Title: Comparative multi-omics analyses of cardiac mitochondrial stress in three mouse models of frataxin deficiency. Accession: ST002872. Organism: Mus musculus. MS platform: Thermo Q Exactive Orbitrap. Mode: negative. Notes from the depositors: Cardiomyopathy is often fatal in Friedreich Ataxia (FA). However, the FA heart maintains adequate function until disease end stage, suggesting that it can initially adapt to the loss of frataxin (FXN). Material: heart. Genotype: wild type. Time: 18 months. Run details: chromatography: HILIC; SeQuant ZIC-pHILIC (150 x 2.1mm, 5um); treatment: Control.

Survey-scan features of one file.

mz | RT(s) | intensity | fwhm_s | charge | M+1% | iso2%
130.042 | 655 | 4.1e4 | 14 | - | - | -
214.072 | 655 | 3.9e4 | 11 | - | - | -
172.021 | 655 | 3.8e4 | 10 | - | - | -
372.971 | 655 | 3.8e4 | 7 | - | - | -
160.025 | 655 | 3.8e4 | 24 | - | - | -
238.108 | 655 | 3.3e4 | 7 | - | - | -
113.061 | 655 | 3.2e4 | 13 | - | - | -
299.103 | 656 | 2.5e5 | 7 | - | - | -
78.919 | 656 | 2.4e5 | 12 | - | - | -
80.917 | 656 | 2.3e5 | 12 | - | - | -
294.993 | 656 | 1.5e5 | 7 | - | - | -
214.996 | 656 | 1.4e5 | 21 | - | - | -
232.047 | 656 | 1.2e5 | 7 | - | - | -
116.972 | 656 | 1.1e5 | 22 | - | - | -
132.868 | 656 | 9.4e4 | 11 | - | - | -
139.007 | 656 | 7.5e4 | 23 | - | - | -
183.007 | 656 | 7.0e4 | 21 | - | - | -
164.035 | 656 | 6.3e4 | 30 | - | - | -
134.865 | 656 | 5.9e4 | 5 | - | - | -
88.988 | 656 | 5.7e4 | 8 | - | - | -
198.008 | 656 | 5.6e4 | 22 | - | - | -
176.981 | 656 | 5.4e4 | 22 | - | - | -
136.964 | 656 | 5.3e4 | 19 | - | - | -
293.997 | 656 | 4.8e4 | 6 | - | - | -
466.124 | 656 | 4.3e4 | 5 | - | - | -
138.982 | 656 | 4.0e4 | 8 | - | - | -
172.062 | 656 | 3.5e4 | 28 | - | - | -
149.024 | 656 | 3.4e4 | 16 | - | - | -
187.061 | 656 | 3.2e4 | 11 | - | - | -
200.057 | 656 | 3.2e4 | 10 | - | - | -
254.882 | 658 | 1.3e5 | 8 | - | - | -
349.184 | 658 | 1.1e5 | 5 | - | - | -
252.884 | 658 | 1.1e5 | 10 | - | - | -
390.982 | 658 | 9.8e4 | 5 | - | - | -
461.973 | 658 | 6.6e4 | 5 | - | - | -
100.961 | 658 | 4.6e4 | 36 | - | - | -
179.997 | 658 | 4.4e4 | 24 | - | - | -
204.034 | 658 | 4.2e4 | 7 | - | - | -
101.036 | 658 | 3.9e4 | 34 | - | - | -
199.098 | 658 | 2.8e4 | 11 | - | - | -
502.011 | 659 | 1.2e5 | 14 | - | - | -
281.027 | 659 | 6.5e4 | 14 | - | - | -
520.021 | 659 | 5.5e4 | 7 | - | - | -
268.050 | 659 | 5.4e4 | 12 | - | - | -
654.177 | 659 | 5.4e4 | 6 | - | - | -
689.175 | 659 | 4.8e4 | 10 | - | - | -
557.143 | 659 | 4.7e4 | 19 | - | - | -
773.060 | 659 | 3.8e4 | 5 | - | - | -
425.982 | 659 | 3.5e4 | 11 | - | - | -
139.040 | 659 | 3.2e4 | 6 | - | - | -
137.010 | 659 | 2.3e4 | 8 | - | - | -
177.032 | 659 | 2.3e4 | 5 | - | - | -
141.019 | 660 | 5.9e4 | 23 | - | - | -
199.170 | 660 | 5.6e4 | 60 | - | - | -
306.049 | 660 | 5.5e4 | 13 | - | - | -
427.980 | 660 | 4.0e4 | 11 | - | - | -
731.074 | 660 | 3.8e4 | 6 | - | - | -
543.134 | 660 | 3.4e4 | 7 | - | - | -
109.029 | 660 | 2.9e4 | 8 | - | - | -
296.082 | 660 | 2.6e4 | 5 | - | - | -
201.040 | 660 | 2.4e4 | 6 | - | - | -
86.516 | 661 | 1.6e5 | 6 | - | - | -
170.082 | 661 | 4.9e4 | 34 | - | - | -
877.640 | 661 | 3.1e4 | 5 | - | - | -
688.172 | 662 | 1.6e5 | 17 | - | - | -
356.104 | 662 | 9.1e4 | 20 | - | - | -
557.097 | 662 | 2.4e4 | 12 | - | - | -
78.958 | 664 | 1.9e5 | 14 | - | - | -
179.035 | 664 | 4.2e4 | 58 | - | - | -
888.631 | 664 | 4.1e4 | 6 | - | - | -
546.066 | 664 | 3.6e4 | 12 | - | - | -
119.039 | 664 | 3.4e4 | 21 | - | - | -
818.134 | 664 | 2.9e4 | 11 | - | - | -
189.030 | 664 | 2.8e4 | 10 | - | - | -
172.098 | 664 | 2.7e4 | 10 | - | - | -
444.033 | 665 | 1.7e5 | 17 | - | - | -
443.039 | 665 | 5.8e4 | 12 | - | - | -
216.013 | 665 | 4.8e4 | 62 | - | - | -
139.004 | 665 | 4.5e4 | 110 | - | - | -
512.103 | 665 | 3.9e4 | 12 | - | - | -
403.555 | 665 | 3.2e4 | 11 | - | - | -
180.041 | 665 | 2.8e4 | 8 | - | - | -
537.099 | 665 | 2.6e4 | 7 | - | - | -
86.516 | 666 | 2.5e5 | 8 | - | - | -
445.981 | 666 | 2.2e5 | 13 | 1 | 24 | -
77.015 | 666 | 1.6e5 | 12 | - | - | -
753.085 | 666 | 1.6e5 | 14 | 1 | 33 | -
77.128 | 666 | 6.6e4 | 10 | - | - | -
418.560 | 666 | 5.9e4 | 7 | - | - | -
420.549 | 666 | 5.0e4 | 6 | - | - | -
526.083 | 666 | 4.3e4 | 8 | - | - | -
508.072 | 666 | 3.6e4 | 8 | - | - | -
172.025 | 666 | 3.0e4 | 23 | - | - | -
409.051 | 666 | 2.8e4 | 13 | - | - | -
78.958 | 667 | 2.4e5 | 11 | - | - | -
556.093 | 667 | 1.8e5 | 12 | - | - | -
78.957 | 667 | 1.4e5 | 10 | - | - | -
221.067 | 667 | 8.3e4 | 70 | - | - | -
502.038 | 667 | 7.1e4 | 11 | - | - | -
332.045 | 667 | 4.2e4 | 13 | - | - | -
486.043 | 667 | 3.6e4 | 11 | - | - | -
362.050 | 667 | 2.7e4 | 24 | - | - | -
211.036 | 667 | 2.5e4 | 7 | - | - | -
129.056 | 668 | 2.1e5 | 421 | - | - | -
299.038 | 668 | 1.8e5 | 18 | - | - | -
633.124 | 668 | 1.5e5 | 11 | 1 | 28 | -
341.109 | 668 | 1.1e5 | 19 | - | - | -
218.035 | 668 | 8.5e4 | 11 | - | - | -
401.130 | 668 | 5.9e4 | 22 | - | - | -
368.038 | 668 | 4.4e4 | 16 | - | - | -
294.030 | 668 | 3.0e4 | 7 | - | - | -
876.185 | 670 | 1.8e5 | 8 | 1 | 35 | -
78.959 | 670 | 5.0e4 | 11 | - | - | -
212.979 | 670 | 3.5e4 | 11 | - | - | -
220.033 | 670 | 3.1e4 | 6 | - | - | -
495.044 | 670 | 2.8e4 | 11 | - | - | -
145.087 | 670 | 2.3e4 | 22 | - | - | -
190.026 | 670 | 2.2e4 | 6 | - | - | -
130.087 | 671 | 2.4e5 | 55 | - | - | -
361.067 | 671 | 8.3e4 | 22 | - | - | -
542.114 | 671 | 7.2e4 | 14 | - | - | -
150.991 | 671 | 5.8e4 | 57 | - | - | -
249.055 | 671 | 3.4e4 | 8 | - | - | -
111.045 | 671 | 3.2e4 | 17 | - | - | -
122.985 | 671 | 3.0e4 | 7 | - | - | -
179.020 | 671 | 1.9e4 | 15 | - | - | -
611.125 | 672 | 3.9e4 | 5 | - | - | -
228.064 | 672 | 3.7e4 | 10 | - | - | -
73.971 | 672 | 3.6e4 | 23 | - | - | -
161.036 | 672 | 3.5e4 | 13 | - | - | -
119.030 | 672 | 3.5e4 | 10 | - | - | -
898.166 | 672 | 3.2e4 | 5 | - | - | -
149.988 | 672 | 2.9e4 | 25 | - | - | -
177.032 | 672 | 2.6e4 | 5 | - | - | -
205.072 | 672 | 2.5e4 | 17 | - | - | -
185.045 | 672 | 2.5e4 | 21 | - | - | -
134.036 | 672 | 2.5e4 | 10 | - | - | -
182.046 | 672 | 2.4e4 | 25 | - | - | -
109.000 | 672 | 2.4e4 | 28 | - | - | -
671.157 | 673 | 1.8e5 | 11 | 1 | 25 | -
307.067 | 673 | 8.8e4 | 11 | - | - | -
418.093 | 673 | 3.9e4 | 10 | - | - | -
202.026 | 673 | 3.9e4 | 16 | - | - | -
462.059 | 673 | 2.8e4 | 9 | - | - | -
241.217 | 673 | 2.6e4 | 28 | - | - | -
72.574 | 674 | 8.1e4 | 10 | - | - | -
836.206 | 674 | 5.8e4 | 6 | - | - | -
263.035 | 674 | 4.8e4 | 56 | - | - | -
167.035 | 674 | 4.2e4 | 17 | - | - | -
285.022 | 674 | 3.6e4 | 9 | - | - | -
72.573 | 674 | 3.5e4 | 9 | - | - | -
168.005 | 674 | 3.4e4 | 17 | - | - | -
88.012 | 674 | 3.1e4 | 21 | - | - | -
593.144 | 674 | 3.0e4 | 12 | - | - | -
162.031 | 674 | 2.3e4 | 10 | - | - | -
143.021 | 674 | 2.3e4 | 10 | - | - | -
169.025 | 674 | 2.2e4 | 10 | - | - | -
205.035 | 674 | 2.1e4 | 7 | - | - | -
423.030 | 676 | 1.0e5 | 25 | - | - | -
243.098 | 676 | 9.3e4 | 10 | - | - | -
241.012 | 676 | 3.1e4 | 10 | - | - | -
390.981 | 676 | 3.1e4 | 15 | - | - | -
198.054 | 676 | 2.5e4 | 8 | - | - | -
117.075 | 676 | 2.4e4 | 24 | - | - | -
157.062 | 676 | 2.4e4 | 11 | - | - | -
201.113 | 676 | 1.9e4 | 13 | - | - | -
675.121 | 677 | 2.0e5 | 12 | 1 | 23 | -
489.143 | 677 | 6.9e4 | 10 | - | - | -
403.060 | 677 | 6.1e4 | 11 | - | - | -
217.003 | 677 | 3.7e4 | 31 | - | - | -
516.117 | 677 | 3.6e4 | 7 | - | - | -
125.900 | 677 | 3.1e4 | 21 | - | - | -
177.032 | 677 | 2.3e4 | 24 | - | - | -
142.998 | 677 | 2.3e4 | 7 | - | - | -
112.988 | 677 | 2.3e4 | 19 | - | - | -
129.970 | 677 | 1.9e4 | 25 | - | - | -
268.086 | 678 | 1.1e5 | 12 | - | - | -
297.022 | 678 | 1.1e5 | 12 | - | - | -
982.205 | 678 | 7.4e4 | 9 | 1 | 39 | -
960.224 | 678 | 5.5e4 | 7 | - | - | -
208.935 | 678 | 4.3e4 | 6 | - | - | -
433.086 | 678 | 4.1e4 | 10 | - | - | -
227.202 | 678 | 3.7e4 | 137 | - | - | -
796.226 | 678 | 3.3e4 | 6 | - | - | -
344.032 | 678 | 3.2e4 | 13 | - | - | -
116.043 | 678 | 2.3e4 | 17 | - | - | -
163.015 | 678 | 2.2e4 | 13 | - | - | -
226.996 | 678 | 2.0e4 | 7 | - | - | -
338.066 | 679 | 2.1e5 | 20 | - | - | -
631.177 | 679 | 1.9e5 | 7 | 1 | 25 | -
498.103 | 679 | 1.3e5 | 11 | 1 | 19 | -
76.521 | 679 | 9.4e4 | 12 | - | - | -
278.034 | 679 | 6.0e4 | 11 | - | - | -
116.934 | 679 | 5.6e4 | 17 | - | - | -
406.002 | 679 | 5.4e4 | 11 | - | - | -
404.054 | 679 | 4.6e4 | 12 | - | - | -
337.082 | 679 | 4.5e4 | 15 | - | - | -
203.056 | 679 | 3.9e4 | 13 | - | - | -
271.105 | 679 | 3.1e4 | 21 | - | - | -
322.091 | 679 | 3.1e4 | 13 | - | - | -
116.929 | 679 | 3.0e4 | 13 | - | - | -
330.054 | 679 | 2.8e4 | 12 | - | - | -
350.041 | 679 | 2.8e4 | 6 | - | - | -
250.145 | 679 | 2.5e4 | 32 | - | - | -
256.236 | 679 | 2.4e4 | 22 | - | - | -
153.067 | 679 | 2.2e4 | 10 | - | - | -
281.249 | 679 | 2.1e4 | 17 | - | - | -
304.061 | 680 | 2.1e5 | 18 | - | - | -
122.025 | 680 | 2.0e5 | 25 | - | - | -
329.062 | 680 | 8.5e4 | 14 | - | - | -
657.125 | 680 | 7.0e4 | 12 | - | - | -
299.025 | 680 | 6.4e4 | 12 | - | - | -
377.002 | 680 | 5.9e4 | 11 | - | - | -
169.062 | 680 | 4.0e4 | 21 | - | - | -
697.103 | 680 | 3.8e4 | 11 | - | - | -
300.029 | 680 | 3.7e4 | 13 | - | - | -
129.092 | 680 | 3.0e4 | 16 | - | - | -
174.041 | 680 | 2.9e4 | 12 | - | - | -
254.078 | 680 | 2.8e4 | 8 | - | - | -
177.048 | 680 | 2.6e4 | 9 | - | - | -
165.067 | 680 | 2.4e4 | 22 | - | - | -
196.002 | 680 | 2.3e4 | 13 | - | - | -
144.992 | 680 | 2.3e4 | 10 | - | - | -
426.035 | 680 | 2.2e4 | 11 | - | - | -
144.038 | 680 | 2.1e4 | 15 | - | - | -
126.031 | 682 | 2.7e5 | 216 | - | - | -
272.089 | 682 | 2.3e5 | 13 | - | - | -
306.062 | 682 | 2.1e5 | 13 | - | - | -
267.066 | 682 | 1.7e5 | 20 | - | - | -
306.041 | 682 | 1.3e5 | 8 | - | - | -
114.936 | 682 | 1.2e5 | 137 | - | - | -
302.045 | 682 | 8.4e4 | 22 | - | - | -
188.056 | 682 | 7.5e4 | 10 | - | - | -
127.004 | 682 | 7.4e4 | 44 | - | - | -
288.066 | 682 | 6.0e4 | 15 | - | - | -
309.039 | 682 | 5.6e4 | 13 | - | - | -
281.027 | 682 | 5.3e4 | 8 | - | - | -
559.139 | 682 | 5.2e4 | 8 | - | - | -
151.999 | 682 | 4.6e4 | 15 | - | - | -
150.001 | 682 | 4.2e4 | 42 | - | - | -
359.051 | 682 | 3.0e4 | 10 | - | - | -
290.045 | 682 | 3.0e4 | 7 | - | - | -
189.077 | 682 | 2.4e4 | 7 | - | - | -
356.059 | 683 | 1.5e5 | 13 | - | - | -
123.902 | 683 | 9.6e4 | 26 | - | - | -
203.023 | 683 | 5.5e4 | 37 | - | - | -
172.061 | 683 | 3.1e4 | 5 | - | - | -
306.222 | 683 | 3.0e4 | 14 | - | - | -
189.040 | 683 | 2.8e4 | 16 | - | - | -
326.073 | 683 | 2.5e4 | 13 | - | - | -
176.035 | 683 | 2.4e4 | 17 | - | - | -
320.011 | 684 | 2.2e5 | 17 | - | - | -
138.031 | 684 | 4.5e4 | 35 | - | - | -
141.056 | 684 | 3.4e4 | 17 | - | - | -
137.011 | 684 | 3.0e4 | 6 | - | - | -
193.035 | 684 | 2.9e4 | 12 | - | - | -
138.056 | 684 | 2.8e4 | 17 | - | - | -
193.024 | 684 | 2.5e4 | 6 | - | - | -
558.064 | 684 | 2.1e4 | 10 | - | - | -
497.094 | 685 | 1.9e5 | 10 | - | - | -
196.054 | 685 | 8.4e4 | 19 | - | - | -
397.988 | 685 | 6.2e4 | 5 | - | - | -
354.061 | 685 | 5.8e4 | 15 | - | - | -
331.072 | 685 | 5.5e4 | 13 | - | - | -
320.056 | 685 | 5.3e4 | 18 | - | - | -
339.069 | 685 | 3.2e4 | 15 | - | - | -
343.126 | 685 | 3.1e4 | 14 | - | - | -
475.112 | 686 | 2.6e5 | 11 | 1 | 16 | -
493.109 | 686 | 2.2e5 | 14 | 1 | 19 | -
515.091 | 686 | 2.2e5 | 14 | - | - | -
146.062 | 686 | 1.1e5 | 13 | - | - | -
388.100 | 686 | 4.2e4 | 10 | - | - | -
139.999 | 686 | 3.6e4 | 49 | - | - | -
331.055 | 688 | 1.8e5 | 12 | - | - | -
124.004 | 688 | 1.4e5 | 36 | - | - | -
131.071 | 688 | 6.3e4 | 13 | - | - | -
486.092 | 688 | 5.6e4 | 11 | - | - | -
335.055 | 688 | 5.5e4 | 7 | - | - | -
329.112 | 688 | 5.5e4 | 13 | - | - | -
211.001 | 688 | 5.0e4 | 10 | - | - | -
537.073 | 688 | 4.6e4 | 17 | - | - | -
316.070 | 688 | 2.4e4 | 8 | - | - | -
232.082 | 688 | 2.3e4 | 10 | - | - | -
357.134 | 689 | 1.7e5 | 12 | - | - | -
183.971 | 689 | 8.5e4 | 13 | - | - | -
206.013 | 689 | 7.9e4 | 8 | - | - | -
250.019 | 689 | 7.2e4 | 11 | - | - | -
87.045 | 689 | 6.7e4 | 14 | - | - | -
228.036 | 689 | 6.4e4 | 11 | - | - | -
239.140 | 689 | 6.2e4 | 67 | - | - | -
178.051 | 689 | 4.7e4 | 21 | - | - | -
166.014 | 689 | 3.6e4 | 11 | - | - | -
664.117 | 689 | 2.5e4 | 8 | - | - | -
245.971 | 690 | 1.6e5 | 14 | - | - | -
471.070 | 690 | 1.4e5 | 7 | - | - | -
413.080 | 690 | 1.1e5 | 11 | - | - | -
304.079 | 690 | 1.1e5 | 13 | - | - | -
152.002 | 690 | 9.3e4 | 11 | - | - | -
204.005 | 690 | 8.7e4 | 5 | - | - | -
151.040 | 690 | 7.7e4 | 97 | - | - | -
145.618 | 690 | 7.2e4 | 10 | - | - | -
79.957 | 690 | 6.0e4 | 6 | - | - | -
154.051 | 690 | 6.0e4 | 86 | - | - | -
135.051 | 690 | 5.5e4 | 64 | - | - | -
185.082 | 690 | 4.9e4 | 37 | - | - | -
130.999 | 690 | 4.7e4 | 31 | - | - | -
171.139 | 690 | 4.4e4 | 72 | - | - | -
131.054 | 690 | 4.2e4 | 70 | - | - | -
343.091 | 690 | 4.0e4 | 7 | - | - | -
429.050 | 690 | 3.7e4 | 12 | - | - | -
526.169 | 690 | 2.5e4 | 11 | - | - | -
317.057 | 691 | 1.2e5 | 12 | - | - | -
315.069 | 691 | 1.0e5 | 12 | - | - | -
327.997 | 691 | 7.7e4 | 10 | - | - | -
201.981 | 691 | 6.8e4 | 13 | - | - | -
464.109 | 691 | 5.4e4 | 10 | - | - | -
516.093 | 691 | 5.3e4 | 11 | - | - | -
134.025 | 691 | 3.7e4 | 73 | - | - | -
302.099 | 691 | 2.4e4 | 15 | - | - | -
416.141 | 692 | 1.4e5 | 8 | - | - | -
650.214 | 692 | 1.2e5 | 12 | 1 | 23 | -
359.044 | 692 | 9.4e4 | 12 | - | - | -
484.117 | 692 | 9.0e4 | 12 | - | - | -
308.098 | 692 | 7.5e4 | 6 | - | - | -
204.033 | 692 | 6.3e4 | 12 | - | - | -
353.037 | 692 | 5.4e4 | 12 | - | - | -
108.045 | 692 | 5.1e4 | 51 | - | - | -
379.977 | 692 | 4.2e4 | 7 | - | - | -
519.075 | 692 | 4.0e4 | 11 | - | - | -
129.032 | 692 | 3.8e4 | 7 | - | - | -
160.025 | 694 | 7.4e4 | 22 | - | - | -
506.098 | 694 | 7.1e4 | 11 | - | - | -
503.112 | 694 | 5.4e4 | 16 | - | - | -
294.993 | 694 | 4.5e4 | 30 | - | - | -
156.998 | 694 | 4.3e4 | 67 | - | - | -
137.010 | 694 | 2.8e4 | 29 | - | - | -
122.025 | 695 | 1.7e5 | 10 | - | - | -
173.045 | 695 | 7.7e4 | 49 | - | - | -
634.152 | 695 | 7.0e4 | 7 | - | - | -
682.127 | 695 | 6.9e4 | 11 | - | - | -
269.088 | 695 | 4.1e4 | 10 | - | - | -
555.065 | 695 | 3.1e4 | 10 | - | - | -
130.042 | 695 | 3.0e4 | 7 | - | - | -
656.135 | 695 | 2.7e4 | 5 | - | - | -
160.061 | 696 | 2.5e5 | 10 | - | - | -
788.089 | 696 | 1.5e5 | 14 | - | - | -
258.038 | 696 | 1.0e5 | 7 | - | - | -
302.055 | 696 | 7.8e4 | 7 | - | - | -
220.028 | 696 | 7.0e4 | 10 | - | - | -
557.080 | 696 | 5.3e4 | 12 | - | - | -
278.034 | 696 | 5.0e4 | 12 | - | - | -
280.020 | 696 | 4.8e4 | 6 | - | - | -
100.040 | 696 | 3.9e4 | 60 | - | - | -
250.031 | 696 | 3.7e4 | 7 | - | - | -
279.083 | 696 | 3.3e4 | 5 | - | - | -
95.976 | 696 | 3.1e4 | 11 | - | - | -
139.040 | 696 | 2.5e4 | 33 | - | - | -
303.042 | 696 | 2.3e4 | 6 | - | - | -
179.997 | 696 | 2.3e4 | 19 | - | - | -
96.970 | 697 | 2.2e5 | 34 | - | - | -
132.024 | 697 | 2.1e5 | 12 | - | - | -
323.047 | 697 | 8.9e4 | 6 | - | - | -
138.982 | 697 | 4.8e4 | 17 | - | - | -
185.057 | 697 | 3.1e4 | 14 | - | - | -
185.045 | 697 | 2.5e4 | 9 | - | - | -
168.043 | 697 | 2.2e4 | 7 | - | - | -
547.121 | 699 | 2.1e5 | 10 | 1 | 22 | -
487.100 | 699 | 8.3e4 | 11 | - | - | -
402.125 | 699 | 5.5e4 | 6 | - | - | -
119.039 | 699 | 3.7e4 | 24 | - | - | -
456.085 | 699 | 3.6e4 | 6 | - | - | -
113.061 | 699 | 2.9e4 | 39 | - | - | -
313.004 | 699 | 2.7e4 | 22 | - | - | -
165.067 | 699 | 2.1e4 | 7 | - | - | -
213.017 | 700 | 2.9e5 | 12 | 1 | 16 | -
620.137 | 700 | 9.4e4 | 7 | - | - | -
251.989 | 700 | 4.7e4 | 15 | - | - | -
642.120 | 700 | 4.4e4 | 6 | - | - | -
483.078 | 700 | 4.0e4 | 10 | - | - | -
789.092 | 700 | 3.9e4 | 12 | - | - | -
129.092 | 700 | 3.1e4 | 25 | - | - | -
290.994 | 700 | 2.8e4 | 5 | - | - | -
126.905 | 700 | 2.2e4 | 25 | - | - | -
297.076 | 700 | 2.2e4 | 9 | - | - | -
218.067 | 701 | 2.4e5 | 12 | - | - | -
131.990 | 701 | 1.7e5 | 15 | - | - | -
501.075 | 701 | 8.1e4 | 14 | - | - | -
343.118 | 701 | 6.3e4 | 14 | - | - | -
461.096 | 701 | 5.5e4 | 10 | - | - | -
279.027 | 701 | 4.4e4 | 13 | - | - | -
143.976 | 701 | 4.1e4 | 11 | - | - | -
122.976 | 701 | 3.7e4 | 44 | - | - | -
155.071 | 701 | 2.4e4 | 31 | - | - | -
114.003 | 701 | 2.2e4 | 20 | - | - | -
267.072 | 702 | 2.1e5 | 12 | - | - | -
251.052 | 702 | 1.2e5 | 26 | - | - | -
309.032 | 702 | 1.0e5 | 13 | - | - | -
479.093 | 702 | 9.5e4 | 12 | - | - | -
303.024 | 702 | 7.0e4 | 10 | - | - | -
289.026 | 702 | 6.5e4 | 9 | - | - | -
